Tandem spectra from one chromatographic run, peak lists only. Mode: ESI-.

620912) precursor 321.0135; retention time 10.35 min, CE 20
m/z | 136.9858 | 146.8949 | 149.8164 | 152.0288 | 160.8599 | 163.0189 | 166.9923 | 170.9844 | 197.0033 | 200.7901 | 204.7705 | 212.2285 | 212.9984 | 213.2545 | 240.9917 | 250.9191 | 254.9872 | 273.0867 | 276.9149 | 290.9328 | 303.3169 | 313.7249
intensity | 85 | 9 | 7 | 13 | 8 | 13 | 96 | 60 | 100 | 9 | 7 | 12 | 28 | 15 | 42 | 14 | 83 | 11 | 21 | 16 | 11 | 9

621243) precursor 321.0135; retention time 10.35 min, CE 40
m/z | 101.0369 | 114.9166 | 116.9950 | 119.0571 | 128.9952 | 138.9974 | 140.9941 | 142.9395 | 143.1651 | 151.0615 | 171.9358 | 176.8992 | 185.0177 | 190.8946 | 252.9908 | 253.0328 | 257.8727 | 263.3166 | 304.2950 | 313.8481 | 315.3775 | 318.2984
intensity | 4 | 3 | 100 | 3 | 45 | 3 | 30 | 3 | 19 | 3 | 7 | 4 | 5 | 3 | 31 | 3 | 4 | 4 | 3 | 5 | 4 | 3

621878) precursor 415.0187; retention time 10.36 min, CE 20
m/z | 112.9837 | 181.1601 | 197.0041 | 201.0125 | 213.0018 | 222.9948 | 242.0173 | 250.9924 | 264.1211 | 266.9832 | 269.0197 | 271.0024 | 272.0088 | 284.9884 | 288.9846 | 290.9995 | 305.0033 | 306.9400 | 315.0056 | 346.1546 | 346.9858 | 369.1354
intensity | 56 | 31 | 60 | 56 | 61 | 66 | 30 | 65 | 79 | 92 | 55 | 70 | 100 | 20 | 55 | 42 | 25 | 92 | 27 | 28 | 32 | 38

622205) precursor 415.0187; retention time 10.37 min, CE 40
m/z | 127.0375 | 143.0692 | 166.9928 | 194.0442 | 202.9881 | 210.7892 | 216.9617 | 218.8143 | 218.9851 | 221.1709 | 241.1147 | 246.7455 | 247.2482 | 248.9901 | 255.2781 | 267.0039 | 276.9094 | 283.9146 | 347.9308 | 364.7307 | 368.1393 | 371.8835
intensity | 100 | 91 | 44 | 5 | 35 | 6 | 6 | 5 | 21 | 7 | 5 | 6 | 6 | 10 | 15 | 41 | 62 | 45 | 6 | 8 | 21 | 6

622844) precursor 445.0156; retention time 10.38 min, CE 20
m/z | 118.9950 | 145.0048 | 149.8933 | 161.0068 | 162.0017 | 234.9967 | 251.0496 | 264.9966 | 273.0162 | 280.9792 | 293.0015 | 300.9894 | 306.9763 | 316.9912 | 318.9711 | 320.9986 | 341.0185 | 342.0045 | 342.9759 | 352.9955 | 418.0167 | 426.9803
intensity | 49 | 31 | 49 | 82 | 41 | 100 | 45 | 55 | 74 | 58 | 35 | 44 | 50 | 45 | 55 | 63 | 50 | 24 | 51 | 37 | 87 | 41

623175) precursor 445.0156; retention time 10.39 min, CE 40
m/z | 116.9926 | 117.0776 | 140.9976 | 177.8298 | 178.8001 | 200.9999 | 206.9859 | 238.9901 | 254.9894 | 257.9453 | 261.0146 | 264.0158 | 272.9924 | 289.0065 | 289.0854 | 290.9873 | 314.9870 | 329.8138 | 335.2726 | 371.9235 | 381.7839 | 382.4575
intensity | 91 | 6 | 100 | 6 | 6 | 40 | 75 | 76 | 35 | 5 | 9 | 20 | 31 | 45 | 6 | 86 | 54 | 6 | 6 | 6 | 8 | 37

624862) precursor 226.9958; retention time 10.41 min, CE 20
m/z | 101.0090 | 104.0824 | 107.9791 | 125.9756 | 135.0087 | 143.8840 | 146.1328 | 147.9539 | 151.1656 | 153.1540 | 156.0895 | 156.8069 | 162.1412 | 167.9204 | 168.8091 | 176.9223 | 181.1789 | 184.0590 | 209.9924 | 211.2262 | 213.0160 | 225.1007
intensity | 7 | 11 | 11 | 13 | 100 | 7 | 12 | 9 | 8 | 9 | 50 | 13 | 7 | 10 | 8 | 13 | 8 | 11 | 9 | 7 | 9 | 9

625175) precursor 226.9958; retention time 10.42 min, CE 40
m/z | 100.0330 | 111.0033 | 116.1502 | 123.8810 | 125.8319 | 128.9958 | 130.1113 | 149.0004 | 162.9745 | 165.8141 | 166.7960 | 174.8691 | 174.9348 | 188.0138 | 191.0868 | 199.0387 | 199.8748 | 211.2535 | 219.0972 | 221.0468 | 223.8833 | 225.1179
intensity | 4 | 62 | 4 | 5 | 33 | 100 | 4 | 4 | 5 | 5 | 7 | 4 | 4 | 3 | 15 | 4 | 4 | 11 | 4 | 3 | 8 | 15

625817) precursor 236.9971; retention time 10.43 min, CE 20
m/z | 105.0887 | 114.9990 | 125.0680 | 129.0338 | 131.9207 | 147.8103 | 152.8272 | 152.8659 | 159.8779 | 161.0496 | 164.9646 | 168.9266 | 170.9853 | 171.0935 | 177.0240 | 180.9859 | 186.2066 | 209.1418 | 212.1695 | 229.0788 | 230.9401 | 232.0668
intensity | 36 | 7 | 9 | 47 | 8 | 13 | 8 | 9 | 10 | 8 | 9 | 13 | 80 | 7 | 7 | 100 | 10 | 18 | 12 | 7 | 7 | 8

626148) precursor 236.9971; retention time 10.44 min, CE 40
m/z | 103.0246 | 111.9069 | 115.1557 | 130.1359 | 134.9185 | 135.0409 | 141.9105 | 147.9286 | 158.9519 | 159.1404 | 159.8297 | 170.1851 | 174.9485 | 175.1602 | 176.9963 | 183.9930 | 191.8421 | 200.7605 | 213.2049 | 221.7452 | 225.7745 | 228.1956
intensity | 50 | 91 | 87 | 34 | 35 | 46 | 65 | 35 | 75 | 80 | 67 | 100 | 35 | 55 | 40 | 70 | 71 | 70 | 32 | 95 | 40 | 40

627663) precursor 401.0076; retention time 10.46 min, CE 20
m/z | 136.9921 | 150.0009 | 196.9987 | 223.0004 | 228.9892 | 234.9788 | 238.0155 | 241.1810 | 256.9871 | 257.3163 | 258.9978 | 274.9950 | 277.0243 | 290.9742 | 300.9893 | 320.9887 | 323.2550 | 325.0724 | 340.9853 | 354.1517 | 384.1685 | 391.0580
intensity | 4 | 9 | 19 | 17 | 29 | 32 | 19 | 46 | 66 | 4 | 19 | 31 | 11 | 4 | 33 | 26 | 5 | 14 | 100 | 4 | 16 | 5

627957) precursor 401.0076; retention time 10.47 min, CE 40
m/z | 116.9915 | 121.9956 | 140.9942 | 153.0852 | 190.9911 | 191.0198 | 197.2132 | 205.0095 | 225.9899 | 226.0323 | 226.9914 | 228.9889 | 256.9754 | 257.0074 | 257.0329 | 296.0274 | 300.9878 | 318.2151 | 334.1848 | 362.3178 | 375.0613 | 388.2853
intensity | 97 | 100 | 66 | 15 | 94 | 8 | 8 | 26 | 94 | 7 | 76 | 21 | 70 | 11 | 42 | 40 | 35 | 12 | 9 | 19 | 7 | 5

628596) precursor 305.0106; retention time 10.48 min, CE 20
m/z | 113.9166 | 136.0334 | 136.0700 | 136.1778 | 138.9441 | 160.9972 | 170.9836 | 176.9897 | 178.9959 | 190.9921 | 201.9849 | 202.1027 | 219.0252 | 220.9823 | 221.0050 | 230.1684 | 239.8324 | 245.0039 | 249.8463 | 255.1220 | 262.0038 | 277.8008
intensity | 6 | 9 | 11 | 5 | 13 | 99 | 38 | 66 | 33 | 53 | 100 | 6 | 6 | 42 | 46 | 5 | 19 | 75 | 13 | 13 | 7 | 8

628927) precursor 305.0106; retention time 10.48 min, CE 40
m/z | 103.8662 | 111.9437 | 113.0759 | 116.9952 | 127.9421 | 128.9946 | 140.9949 | 142.1509 | 145.9833 | 153.9165 | 159.8605 | 186.8476 | 226.7484 | 229.1467 | 260.1612 | 264.9875 | 282.1522 | 282.9704 | 284.2419 | 284.8626 | 290.8022 | 303.3133
intensity | 6 | 6 | 6 | 99 | 8 | 53 | 98 | 9 | 88 | 6 | 8 | 7 | 21 | 13 | 7 | 100 | 6 | 6 | 7 | 27 | 6 | 16

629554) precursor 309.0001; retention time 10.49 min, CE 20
m/z | 128.9910 | 133.0350 | 137.0020 | 137.0414 | 142.0638 | 146.9880 | 152.0074 | 154.1150 | 155.0113 | 165.0140 | 174.8244 | 195.9133 | 200.9927 | 201.0809 | 204.9880 | 224.9983 | 230.7974 | 240.9857 | 241.2767 | 248.9968 | 279.9316 | 283.9479
intensity | 30 | 7 | 76 | 5 | 5 | 37 | 6 | 6 | 12 | 53 | 3 | 5 | 100 | 3 | 46 | 40 | 10 | 30 | 4 | 24 | 4 | 4

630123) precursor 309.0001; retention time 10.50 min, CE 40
m/z | 126.8355 | 128.9953 | 145.0127 | 152.9952 | 154.9957 | 165.0956 | 177.8808 | 194.8053 | 209.8212 | 214.8365 | 216.9872 | 220.9951 | 240.1709 | 240.2136 | 241.1727 | 242.1091 | 270.1701 | 283.2161 | 288.0755 | 290.8258 | 298.9094 | 300.3115
intensity | 9 | 100 | 47 | 71 | 42 | 14 | 7 | 7 | 10 | 8 | 12 | 7 | 9 | 9 | 28 | 11 | 12 | 7 | 12 | 7 | 24 | 11

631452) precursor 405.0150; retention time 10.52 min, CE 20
m/z | 110.8722 | 131.9448 | 138.0277 | 162.8497 | 167.1329 | 182.1403 | 182.9875 | 204.9877 | 205.7668 | 234.0093 | 240.9909 | 250.9752 | 255.9923 | 260.0148 | 260.9940 | 262.9839 | 269.0684 | 276.9844 | 324.9951 | 344.9739 | 345.8459 | 354.0797
intensity | 6 | 6 | 7 | 11 | 11 | 46 | 12 | 29 | 6 | 6 | 100 | 39 | 53 | 43 | 18 | 10 | 9 | 20 | 52 | 30 | 6 | 10

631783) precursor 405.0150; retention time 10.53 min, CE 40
m/z | 104.9927 | 162.1191 | 173.0019 | 188.8915 | 190.9859 | 216.9860 | 218.9848 | 228.9844 | 236.9947 | 240.9885 | 277.7250 | 278.9852 | 283.1225 | 284.9941 | 299.8540 | 316.9664 | 320.9712 | 325.9517 | 331.8690 | 337.3511 | 383.0417 | 402.3310
intensity | 57 | 7 | 15 | 6 | 32 | 67 | 38 | 30 | 43 | 72 | 6 | 100 | 11 | 37 | 6 | 6 | 7 | 42 | 6 | 8 | 7 | 6

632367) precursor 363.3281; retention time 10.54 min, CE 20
m/z | 114.0206 | 121.9845 | 125.8897 | 137.9911 | 141.8773 | 161.0048 | 163.0855 | 170.8889 | 174.2273 | 190.9955 | 192.9238 | 223.1296 | 247.1448 | 263.9961 | 292.0249 | 299.0120 | 299.0476 | 315.3096 | 343.0197 | 344.2263 | 347.4252 | 363.3297
intensity | 1 | 1 | 1 | 4 | 1 | 9 | 1 | 1 | 1 | 4 | 1 | 1 | 4 | 10 | 1 | 8 | 1 | 1 | 9 | 1 | 1 | 100

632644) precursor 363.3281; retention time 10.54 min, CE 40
m/z | 108.9549 | 114.9815 | 124.8654 | 128.1663 | 147.0054 | 162.1368 | 164.9833 | 165.9940 | 169.9086 | 171.9358 | 177.2045 | 188.0901 | 202.9240 | 206.9894 | 212.0003 | 214.9931 | 248.7429 | 250.9785 | 307.9387 | 325.2897 | 326.7901 | 348.8329
intensity | 3 | 7 | 11 | 5 | 10 | 3 | 21 | 7 | 6 | 4 | 4 | 5 | 3 | 100 | 56 | 45 | 3 | 4 | 6 | 3 | 4 | 5

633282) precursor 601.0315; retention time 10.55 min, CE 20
m/z | 112.9839 | 121.1572 | 129.0518 | 166.9936 | 211.0022 | 281.0018 | 337.0077 | 352.9920 | 389.0056 | 396.9870 | 406.9732 | 409.0064 | 415.8982 | 415.9826 | 416.9937 | 417.0315 | 429.9809 | 462.9916 | 505.2483 | 509.3810 | 537.0450 | 561.0146
intensity | 46 | 46 | 55 | 48 | 43 | 44 | 40 | 44 | 46 | 45 | 64 | 58 | 46 | 64 | 100 | 38 | 37 | 54 | 40 | 42 | 34 | 36

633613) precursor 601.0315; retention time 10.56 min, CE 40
m/z | 125.9872 | 152.9989 | 170.9883 | 194.9878 | 214.9947 | 223.0570 | 230.9872 | 295.9845 | 327.0071 | 339.0009 | 340.9842 | 341.1385 | 357.0202 | 362.9897 | 364.9839 | 373.0260 | 381.9818 | 396.9863 | 407.0530 | 416.9542 | 425.0269 | 521.9949
intensity | 36 | 36 | 65 | 47 | 40 | 43 | 84 | 93 | 66 | 58 | 100 | 50 | 61 | 34 | 46 | 63 | 49 | 36 | 35 | 43 | 56 | 59

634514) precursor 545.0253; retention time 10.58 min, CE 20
m/z | 173.0052 | 203.9965 | 206.9859 | 248.9958 | 251.0031 | 302.0012 | 320.9948 | 328.9753 | 334.9931 | 350.9867 | 351.0186 | 358.9958 | 360.9872 | 378.9846 | 379.0185 | 382.0462 | 403.9828 | 426.9889 | 444.9871 | 457.0172 | 458.9831 | 526.2202
intensity | 100 | 47 | 87 | 41 | 71 | 53 | 38 | 69 | 58 | 50 | 43 | 42 | 73 | 40 | 58 | 47 | 89 | 87 | 73 | 64 | 47 | 73

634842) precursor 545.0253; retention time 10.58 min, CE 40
m/z | 112.9845 | 126.9903 | 181.0136 | 202.9937 | 217.0248 | 225.9882 | 240.8341 | 241.0247 | 253.1053 | 265.0038 | 266.0133 | 268.9825 | 273.0200 | 279.1888 | 284.9936 | 286.3555 | 292.9782 | 298.9946 | 309.9800 | 330.9810 | 382.9727 | 499.0200
intensity | 79 | 32 | 36 | 24 | 41 | 60 | 18 | 46 | 22 | 100 | 28 | 64 | 40 | 65 | 28 | 21 | 21 | 88 | 59 | 26 | 31 | 43

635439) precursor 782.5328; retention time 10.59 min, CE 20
m/z | 191.0112 | 207.1412 | 302.2135 | 319.2281 | 337.3117 | 341.0182 | 345.2425 | 375.9849 | 412.0022 | 465.0525 | 489.9865 | 490.9969 | 535.0157 | 538.9858 | 558.0203 | 566.0260 | 598.0399 | 611.2305 | 619.0175 | 648.9900 | 654.5723 | 782.5258
intensity | 57 | 30 | 54 | 34 | 34 | 37 | 43 | 34 | 36 | 31 | 27 | 30 | 33 | 31 | 35 | 27 | 30 | 27 | 42 | 32 | 28 | 100

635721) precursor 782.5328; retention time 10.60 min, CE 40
m/z | 140.0131 | 150.0627 | 152.9965 | 180.9876 | 203.1785 | 250.9900 | 270.9992 | 279.2280 | 301.1630 | 301.2132 | 309.0086 | 343.0045 | 407.0243 | 413.0065 | 428.0047 | 474.2760 | 478.9971 | 484.2974 | 500.9965 | 506.9922 | 520.9810 | 640.0492
intensity | 58 | 77 | 77 | 41 | 96 | 80 | 47 | 41 | 100 | 54 | 54 | 61 | 40 | 51 | 79 | 50 | 57 | 49 | 41 | 43 | 50 | 61

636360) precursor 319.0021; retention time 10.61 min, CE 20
m/z | 103.9796 | 108.9881 | 114.0020 | 126.0029 | 127.1019 | 135.1388 | 185.9979 | 190.9955 | 192.9860 | 194.9852 | 230.9776 | 232.9519 | 232.9822 | 234.8877 | 238.9955 | 247.7733 | 250.9969 | 273.1567 | 294.8000 | 296.0968 | 298.9886 | 314.9331
intensity | 8 | 43 | 4 | 6 | 5 | 7 | 7 | 10 | 92 | 31 | 70 | 4 | 54 | 4 | 100 | 5 | 32 | 4 | 4 | 4 | 17 | 5

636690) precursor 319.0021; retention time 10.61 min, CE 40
m/z | 104.8950 | 114.9998 | 116.9950 | 117.0201 | 117.0437 | 121.0685 | 123.0006 | 165.9439 | 180.9310 | 183.1545 | 190.9749 | 191.0114 | 202.9921 | 238.9763 | 245.8576 | 251.8451 | 260.9356 | 264.0110 | 292.3577 | 294.1796 | 296.1569 | 305.9895
intensity | 6 | 26 | 95 | 6 | 5 | 5 | 44 | 6 | 13 | 5 | 58 | 100 | 48 | 31 | 6 | 6 | 7 | 7 | 7 | 11 | 20 | 7

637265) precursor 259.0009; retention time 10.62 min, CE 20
m/z | 100.0225 | 121.0111 | 123.0817 | 125.0330 | 127.1411 | 132.9010 | 139.1091 | 154.9884 | 166.9933 | 168.1322 | 178.1081 | 179.0141 | 182.9428 | 188.9541 | 192.9859 | 202.0038 | 218.9848 | 223.8209 | 230.8654 | 238.9976 | 240.8395 | 255.0831
intensity | 5 | 4 | 96 | 5 | 3 | 5 | 91 | 72 | 39 | 4 | 4 | 5 | 4 | 5 | 65 | 3 | 100 | 6 | 4 | 52 | 7 | 4

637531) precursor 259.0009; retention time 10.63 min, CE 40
m/z | 110.9124 | 118.9925 | 120.8314 | 120.8744 | 120.9461 | 126.0614 | 146.0613 | 155.9548 | 162.1235 | 171.9768 | 202.1772 | 202.9735 | 209.9017 | 223.9978 | 229.0840 | 231.7703 | 236.8633 | 238.0259 | 238.0473 | 242.2119 | 243.8487 | 244.2343
intensity | 14 | 27 | 21 | 13 | 14 | 17 | 12 | 24 | 20 | 12 | 100 | 15 | 24 | 22 | 17 | 10 | 17 | 12 | 22 | 19 | 12 | 20

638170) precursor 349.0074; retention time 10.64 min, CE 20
m/z | 130.9403 | 147.1769 | 150.9979 | 179.0947 | 179.2281 | 205.0026 | 222.9818 | 224.9989 | 231.8180 | 250.0002 | 251.1890 | 266.0486 | 269.0797 | 270.0009 | 275.8168 | 280.1470 | 280.9388 | 285.1267 | 297.3125 | 310.3643 | 317.8892 | 349.0102
intensity | 8 | 8 | 59 | 12 | 18 | 100 | 97 | 67 | 16 | 22 | 8 | 13 | 12 | 55 | 11 | 10 | 8 | 8 | 8 | 8 | 9 | 69

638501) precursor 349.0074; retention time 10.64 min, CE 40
m/z | 104.9958 | 116.9979 | 118.1184 | 128.9869 | 129.0179 | 164.8396 | 164.9825 | 183.2062 | 184.1014 | 185.0031 | 202.9919 | 205.0054 | 208.9809 | 214.1949 | 233.0477 | 258.9974 | 276.3309 | 276.6952 | 303.8766 | 331.7282 | 332.8379 | 344.1668
intensity | 77 | 100 | 9 | 99 | 7 | 9 | 31 | 5 | 9 | 62 | 71 | 28 | 7 | 9 | 5 | 57 | 7 | 5 | 6 | 25 | 5 | 5

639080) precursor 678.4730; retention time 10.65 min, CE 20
m/z | 162.9795 | 214.9893 | 224.0704 | 254.9904 | 263.0128 | 295.0013 | 301.1316 | 345.0214 | 393.3746 | 394.3598 | 417.0060 | 446.9887 | 455.0069 | 455.0804 | 456.9952 | 483.0508 | 492.0116 | 496.9973 | 515.0311 | 565.1710 | 618.4487 | 619.4521
intensity | 13 | 13 | 10 | 14 | 10 | 9 | 9 | 9 | 100 | 16 | 9 | 11 | 10 | 9 | 11 | 9 | 12 | 11 | 10 | 13 | 73 | 11

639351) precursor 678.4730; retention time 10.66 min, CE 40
m/z | 161.0455 | 182.9842 | 234.9820 | 291.0302 | 292.9980 | 306.9948 | 339.9874 | 346.9974 | 356.0118 | 364.9835 | 388.9792 | 393.3728 | 394.3764 | 395.9929 | 407.0131 | 415.0029 | 426.9807 | 428.9981 | 436.9826 | 487.0149 | 495.0197 | 560.5414
intensity | 12 | 11 | 8 | 8 | 7 | 7 | 12 | 9 | 13 | 7 | 7 | 100 | 15 | 7 | 12 | 5 | 7 | 21 | 9 | 8 | 8 | 7

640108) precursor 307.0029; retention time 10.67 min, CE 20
m/z | 114.8388 | 147.0167 | 159.0615 | 161.0012 | 161.1394 | 178.9866 | 180.1750 | 182.9897 | 183.0045 | 194.2380 | 195.8451 | 197.2343 | 220.9765 | 226.9894 | 238.9890 | 246.9969 | 261.1844 | 266.9807 | 277.8592 | 284.0534 | 294.0595 | 299.1380
intensity | 8 | 12 | 10 | 55 | 6 | 48 | 23 | 40 | 60 | 11 | 6 | 7 | 46 | 51 | 55 | 57 | 8 | 100 | 12 | 9 | 8 | 6

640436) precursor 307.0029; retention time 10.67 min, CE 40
m/z | 105.0780 | 128.9113 | 133.9411 | 147.1052 | 154.8582 | 155.1340 | 159.0044 | 170.1158 | 172.8670 | 177.1304 | 178.9960 | 186.8524 | 198.8145 | 216.9872 | 227.0469 | 233.1857 | 238.9774 | 239.0191 | 256.2115 | 266.9918 | 284.0593 | 291.9677
intensity | 8 | 10 | 6 | 8 | 4 | 4 | 100 | 4 | 4 | 34 | 62 | 4 | 5 | 20 | 5 | 5 | 67 | 5 | 9 | 29 | 4 | 15

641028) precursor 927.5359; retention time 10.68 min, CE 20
m/z | 112.9863 | 152.9949 | 171.0025 | 194.9851 | 235.0143 | 241.1061 | 251.0126 | 255.0410 | 282.0155 | 288.9879 | 387.0240 | 425.0135 | 435.2541 | 436.2425 | 454.0639 | 492.9874 | 498.3685 | 541.0172 | 684.0096 | 843.0723 | 888.0501 | 927.5352
intensity | 15 | 27 | 9 | 12 | 11 | 9 | 8 | 14 | 9 | 10 | 9 | 11 | 19 | 10 | 10 | 10 | 13 | 8 | 12 | 8 | 9 | 100

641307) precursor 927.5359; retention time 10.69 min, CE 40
m/z | 141.0852 | 152.9943 | 153.9988 | 171.0007 | 202.9949 | 281.2475 | 329.0017 | 386.0076 | 428.0503 | 435.2505 | 436.9888 | 446.9800 | 450.0102 | 474.0070 | 477.0214 | 550.0405 | 556.0237 | 583.9774 | 585.0042 | 603.0078 | 684.0810 | 901.8051
intensity | 25 | 100 | 12 | 22 | 26 | 15 | 18 | 19 | 26 | 31 | 18 | 16 | 10 | 13 | 10 | 14 | 12 | 11 | 10 | 21 | 10 | 17

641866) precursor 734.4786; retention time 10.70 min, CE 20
m/z | 109.0277 | 168.0446 | 196.0366 | 213.0113 | 253.2108 | 255.2349 | 258.2383 | 281.2442 | 301.2185 | 338.9877 | 381.0085 | 487.0212 | 531.0572 | 549.0682 | 575.9747 | 576.9990 | 632.9733 | 647.0460 | 674.4681 | 674.5265 | 696.9792 | 734.4822
intensity | 32 | 18 | 41 | 19 | 29 | 15 | 19 | 21 | 100 | 29 | 32 | 17 | 20 | 31 | 24 | 22 | 18 | 15 | 20 | 17 | 22 | 73

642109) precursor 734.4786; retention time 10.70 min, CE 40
m/z | 125.0955 | 187.0001 | 196.0263 | 199.1693 | 234.0283 | 239.1978 | 253.2160 | 259.0024 | 295.2250 | 373.0186 | 375.0081 | 412.9727 | 416.0168 | 426.9801 | 459.9970 | 465.0064 | 488.9694 | 493.0053 | 502.0289 | 506.9900 | 509.9855 | 568.0627
intensity | 50 | 36 | 32 | 28 | 21 | 29 | 100 | 27 | 26 | 25 | 35 | 19 | 41 | 20 | 23 | 36 | 23 | 31 | 21 | 20 | 36 | 25

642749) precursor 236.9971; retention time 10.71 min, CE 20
m/z | 105.8778 | 108.9883 | 109.0079 | 109.0314 | 116.1577 | 118.0697 | 126.8293 | 137.0247 | 151.1470 | 154.1193 | 163.0500 | 163.9035 | 176.9408 | 182.1959 | 186.9047 | 191.7778 | 192.8064 | 198.8096 | 216.9825 | 227.9541 | 232.9256 | 234.8610
intensity | 4 | 89 | 36 | 5 | 6 | 5 | 4 | 5 | 4 | 4 | 7 | 5 | 3 | 5 | 3 | 4 | 5 | 5 | 100 | 4 | 3 | 3

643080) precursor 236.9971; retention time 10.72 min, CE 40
m/z | 103.9797 | 113.9826 | 140.9975 | 145.1552 | 152.1403 | 152.1832 | 162.0925 | 166.9262 | 177.8159 | 185.8931 | 189.8488 | 189.9071 | 194.1124 | 197.8059 | 199.0499 | 205.2634 | 217.9357 | 218.0416 | 222.9012 | 225.1490 | 227.2879 | 232.1516
intensity | 7 | 7 | 100 | 12 | 19 | 29 | 11 | 15 | 7 | 11 | 12 | 13 | 78 | 22 | 21 | 14 | 7 | 16 | 16 | 7 | 11 | 17

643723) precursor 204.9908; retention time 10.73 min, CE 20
m/z | 103.8626 | 115.0438 | 123.8385 | 130.9324 | 132.0207 | 132.1525 | 147.0840 | 160.1203 | 162.1002 | 166.0314 | 168.0737 | 169.9448 | 171.0843 | 171.2162 | 172.8945 | 176.8807 | 176.9731 | 179.8430 | 182.1020 | 194.9799 | 195.8974 | 204.9908
intensity | 7 | 4 | 3 | 3 | 5 | 4 | 9 | 5 | 4 | 3 | 4 | 5 | 5 | 6 | 4 | 9 | 6 | 5 | 7 | 4 | 8 | 100

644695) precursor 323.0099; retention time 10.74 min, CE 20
m/z | 101.0229 | 102.0143 | 125.0135 | 126.0125 | 140.9980 | 161.0026 | 162.0071 | 190.0542 | 195.0578 | 199.0012 | 204.9862 | 216.9921 | 225.1987 | 234.9950 | 245.7362 | 245.7635 | 262.9956 | 263.0067 | 282.9776 | 283.9894 | 284.9624 | 286.0021
intensity | 8 | 13 | 4 | 21 | 78 | 61 | 40 | 5 | 17 | 59 | 100 | 13 | 23 | 31 | 6 | 8 | 21 | 16 | 29 | 51 | 4 | 18

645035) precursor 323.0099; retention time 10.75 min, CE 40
m/z | 103.0422 | 103.1249 | 106.8495 | 123.9429 | 143.0043 | 165.9395 | 180.0529 | 190.9887 | 195.9859 | 210.8044 | 220.8763 | 227.2617 | 236.1469 | 239.0515 | 242.9859 | 261.2952 | 269.0684 | 271.3200 | 303.3623 | 305.3755 | 309.8145 | 317.2388
intensity | 15 | 64 | 9 | 9 | 100 | 9 | 14 | 99 | 10 | 11 | 9 | 11 | 9 | 10 | 73 | 11 | 20 | 26 | 24 | 12 | 10 | 99

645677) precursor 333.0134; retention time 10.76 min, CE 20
m/z | 112.9098 | 113.1461 | 142.9893 | 146.9896 | 153.0124 | 170.8569 | 190.0309 | 192.9895 | 204.9888 | 206.9856 | 216.9887 | 226.9945 | 228.9861 | 234.9836 | 237.1416 | 243.2573 | 244.9806 | 264.8477 | 286.3388 | 300.0765 | 312.9868 | 324.2621
intensity | 7 | 5 | 8 | 57 | 23 | 14 | 8 | 53 | 93 | 25 | 33 | 44 | 100 | 11 | 9 | 10 | 12 | 6 | 16 | 8 | 36 | 7

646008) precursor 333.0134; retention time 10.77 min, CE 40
m/z | 104.9928 | 120.9955 | 130.8528 | 143.0226 | 154.9932 | 166.9919 | 170.9570 | 171.0707 | 180.1227 | 180.9826 | 196.1420 | 198.9967 | 209.9622 | 227.2879 | 237.8755 | 254.2731 | 260.8626 | 282.1931 | 301.2943 | 320.1744 | 323.7865 | 324.1808
intensity | 30 | 6 | 4 | 15 | 40 | 100 | 6 | 7 | 4 | 32 | 6 | 62 | 4 | 7 | 6 | 5 | 4 | 6 | 6 | 4 | 6 | 6

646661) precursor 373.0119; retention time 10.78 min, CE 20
m/z | 113.0204 | 113.0593 | 154.0722 | 155.0014 | 191.1589 | 203.0138 | 207.1355 | 208.9823 | 225.9900 | 228.9868 | 236.9907 | 240.9859 | 241.0175 | 254.9781 | 255.1943 | 256.9845 | 261.2896 | 262.9670 | 300.3717 | 308.9945 | 336.6973 | 360.0119
intensity | 8 | 50 | 8 | 42 | 12 | 53 | 7 | 62 | 16 | 32 | 57 | 99 | 8 | 64 | 43 | 100 | 9 | 8 | 7 | 84 | 7 | 7

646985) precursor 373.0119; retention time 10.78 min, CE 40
m/z | 104.9960 | 108.8461 | 109.0965 | 112.1277 | 135.0014 | 151.0021 | 152.8675 | 161.0032 | 168.9911 | 180.8766 | 194.9512 | 194.9878 | 196.9998 | 198.0334 | 198.9992 | 200.9923 | 205.0094 | 210.0106 | 228.9851 | 229.0683 | 250.9796 | 302.9830
intensity | 23 | 7 | 9 | 5 | 78 | 37 | 28 | 74 | 75 | 5 | 6 | 32 | 25 | 59 | 51 | 27 | 18 | 42 | 100 | 6 | 7 | 11

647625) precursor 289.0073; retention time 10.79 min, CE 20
m/z | 104.9639 | 110.8832 | 111.0077 | 120.0492 | 124.0209 | 132.9130 | 134.9244 | 138.9028 | 155.8940 | 165.8051 | 173.0022 | 179.7917 | 190.1316 | 205.0098 | 213.0769 | 213.9812 | 216.2350 | 227.7389 | 228.9858 | 238.8365 | 262.2008 | 273.8571
intensity | 10 | 10 | 10 | 12 | 7 | 8 | 6 | 9 | 9 | 10 | 74 | 11 | 6 | 100 | 12 | 8 | 6 | 12 | 83 | 12 | 14 | 6

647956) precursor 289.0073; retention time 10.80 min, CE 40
m/z | 100.0817 | 100.0986 | 107.9809 | 116.9951 | 122.8500 | 127.0549 | 128.8482 | 130.0412 | 132.9907 | 133.9733 | 144.9885 | 152.9948 | 165.1120 | 182.8017 | 203.0435 | 209.0013 | 217.1614 | 218.8503 | 230.2590 | 268.7662 | 271.3200 | 274.2657
intensity | 6 | 4 | 7 | 58 | 9 | 4 | 6 | 38 | 100 | 10 | 56 | 58 | 5 | 23 | 8 | 43 | 5 | 4 | 4 | 7 | 6 | 8

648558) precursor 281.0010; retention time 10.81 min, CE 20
m/z | 117.0149 | 117.8877 | 120.8429 | 128.9909 | 152.9964 | 163.1965 | 164.9922 | 165.0202 | 173.8247 | 181.1275 | 189.9063 | 200.9928 | 204.9949 | 214.7753 | 217.9824 | 221.0004 | 227.8911 | 241.7579 | 251.0252 | 253.1438 | 260.9776 | 266.0656
intensity | 64 | 5 | 3 | 44 | 55 | 4 | 45 | 4 | 3 | 18 | 7 | 100 | 30 | 4 | 55 | 46 | 3 | 31 | 6 | 4 | 8 | 3

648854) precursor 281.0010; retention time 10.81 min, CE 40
m/z | 100.0712 | 116.9950 | 117.0211 | 126.0068 | 127.9853 | 145.8513 | 147.8103 | 174.9945 | 188.8203 | 196.2248 | 197.8402 | 197.9092 | 202.8720 | 204.9995 | 205.1687 | 206.0700 | 240.9960 | 245.8125 | 246.2817 | 256.1059 | 259.1963 | 278.1139
intensity | 4 | 100 | 8 | 4 | 4 | 5 | 4 | 3 | 13 | 7 | 4 | 30 | 4 | 56 | 6 | 40 | 7 | 7 | 4 | 4 | 5 | 4

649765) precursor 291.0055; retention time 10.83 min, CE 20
m/z | 104.9963 | 113.9099 | 116.9986 | 138.9277 | 157.1162 | 166.9936 | 182.9852 | 200.0961 | 202.9897 | 203.0181 | 211.1178 | 221.0368 | 227.8334 | 230.9881 | 231.0562 | 241.0345 | 244.0333 | 248.2716 | 253.0881 | 262.8599 | 282.2982 | 289.1386
intensity | 55 | 43 | 5 | 5 | 6 | 86 | 66 | 9 | 52 | 4 | 20 | 44 | 7 | 100 | 4 | 71 | 5 | 6 | 11 | 5 | 6 | 9

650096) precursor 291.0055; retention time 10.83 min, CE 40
m/z | 111.9768 | 117.8878 | 126.1571 | 133.0084 | 136.9530 | 142.0430 | 149.9398 | 151.8317 | 152.9691 | 154.8799 | 155.0234 | 159.1981 | 164.9377 | 164.9953 | 176.2155 | 184.8617 | 188.9977 | 190.7745 | 192.9080 | 197.9331 | 265.7878 | 270.0391
intensity | 7 | 10 | 6 | 61 | 11 | 7 | 10 | 7 | 6 | 9 | 57 | 7 | 6 | 74 | 23 | 7 | 100 | 6 | 6 | 7 | 14 | 5

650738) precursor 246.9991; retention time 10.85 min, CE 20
m/z | 103.0142 | 124.1172 | 126.9804 | 128.9951 | 132.8549 | 136.0416 | 140.9937 | 142.1033 | 148.8392 | 154.8193 | 168.1548 | 180.0062 | 181.8863 | 191.1781 | 191.8854 | 196.8243 | 203.0230 | 212.2100 | 213.0160 | 228.2481 | 232.0086 | 238.2405
intensity | 6 | 4 | 7 | 100 | 8 | 2 | 68 | 3 | 3 | 3 | 3 | 3 | 4 | 3 | 3 | 3 | 2 | 2 | 4 | 3 | 4 | 3

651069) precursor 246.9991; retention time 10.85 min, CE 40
m/z | 102.1021 | 109.0626 | 109.9921 | 118.9888 | 119.0530 | 128.9980 | 132.9170 | 140.9928 | 141.0255 | 159.9308 | 165.9126 | 174.8566 | 181.0573 | 197.0390 | 213.1023 | 215.0909 | 215.9744 | 221.0158 | 221.9264 | 226.7902 | 239.9231 | 245.1443
intensity | 6 | 67 | 80 | 6 | 7 | 67 | 7 | 100 | 5 | 5 | 4 | 5 | 3 | 9 | 3 | 4 | 5 | 3 | 12 | 5 | 5 | 4

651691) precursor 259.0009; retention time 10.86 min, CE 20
m/z | 110.0063 | 110.1201 | 119.0305 | 127.0002 | 135.0088 | 136.0659 | 137.0998 | 146.0908 | 146.9703 | 172.2094 | 176.0632 | 188.0400 | 188.1807 | 192.9864 | 193.0140 | 195.0432 | 211.2351 | 213.7626 | 214.0123 | 238.9854 | 242.1686 | 256.1559
intensity | 9 | 6 | 6 | 100 | 43 | 5 | 37 | 6 | 9 | 5 | 6 | 5 | 9 | 51 | 8 | 7 | 9 | 8 | 59 | 51 | 7 | 6

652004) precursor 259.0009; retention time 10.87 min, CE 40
m/z | 117.0174 | 122.0306 | 130.9204 | 130.9920 | 133.1175 | 158.0502 | 162.0438 | 162.8015 | 165.2146 | 168.9356 | 176.9639 | 186.9047 | 186.9332 | 188.7967 | 190.1747 | 206.1460 | 220.0026 | 224.0186 | 226.9212 | 233.7382 | 245.1534 | 256.0878
intensity | 34 | 30 | 30 | 100 | 27 | 30 | 72 | 31 | 30 | 51 | 27 | 42 | 68 | 28 | 34 | 46 | 35 | 38 | 34 | 84 | 42 | 28

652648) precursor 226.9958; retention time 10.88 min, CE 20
m/z | 100.0434 | 113.1498 | 114.0911 | 128.9956 | 129.0575 | 140.9934 | 141.1618 | 143.8637 | 149.1745 | 159.8781 | 161.0143 | 166.9952 | 175.9064 | 178.9908 | 187.0009 | 187.0473 | 191.1445 | 194.8344 | 195.0140 | 219.0097 | 221.9316 | 222.9583
intensity | 4 | 5 | 5 | 80 | 8 | 25 | 7 | 5 | 3 | 3 | 4 | 100 | 6 | 87 | 82 | 3 | 4 | 6 | 3 | 11 | 3 | 3

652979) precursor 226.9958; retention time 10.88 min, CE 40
m/z | 117.0851 | 123.9895 | 124.1133 | 134.9327 | 142.1384 | 143.0004 | 143.0942 | 147.1031 | 158.1770 | 165.0851 | 170.1436 | 174.1952 | 179.0420 | 181.0526 | 182.1630 | 194.0152 | 197.9135 | 203.2460 | 210.1134 | 215.9386 | 223.8101 | 224.0397
intensity | 43 | 24 | 34 | 48 | 33 | 24 | 29 | 32 | 100 | 33 | 33 | 24 | 24 | 24 | 43 | 24 | 38 | 62 | 38 | 29 | 57 | 29

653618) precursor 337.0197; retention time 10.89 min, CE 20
m/z | 106.8718 | 111.0223 | 119.1026 | 134.1222 | 146.0782 | 166.9913 | 178.9879 | 193.0072 | 193.0362 | 200.9927 | 206.9817 | 215.0812 | 232.9860 | 234.8131 | 240.0739 | 241.9413 | 242.9836 | 268.9835 | 273.3012 | 288.1320 | 316.9797 | 325.8480
intensity | 8 | 5 | 7 | 5 | 5 | 53 | 10 | 69 | 4 | 31 | 67 | 4 | 87 | 9 | 5 | 4 | 46 | 100 | 7 | 47 | 49 | 5

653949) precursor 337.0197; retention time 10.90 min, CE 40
m/z | 115.0177 | 116.9942 | 144.8186 | 152.9956 | 156.9681 | 172.9989 | 173.1094 | 194.1841 | 206.1509 | 228.1746 | 240.9807 | 241.0068 | 241.0607 | 263.8698 | 270.1190 | 278.7230 | 284.8317 | 292.0249 | 296.1208 | 311.9417 | 313.7968 | 330.9956
intensity | 43 | 100 | 9 | 66 | 8 | 63 | 5 | 5 | 8 | 9 | 21 | 54 | 9 | 6 | 5 | 6 | 8 | 6 | 9 | 9 | 5 | 8

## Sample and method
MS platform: Agilent 6560 Ion Mobility
Method: negative mode, DDA, reversed phase lipidomics
Run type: pooled QC
This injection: material: Kidney; chromatography: Reversed phase; Thermo Hypersil GOLD aQ (100 x 2.1mm,1.9um)
Data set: Hypertonic stress promotes intracellular lipid accumulation via glutamine anaplerosis
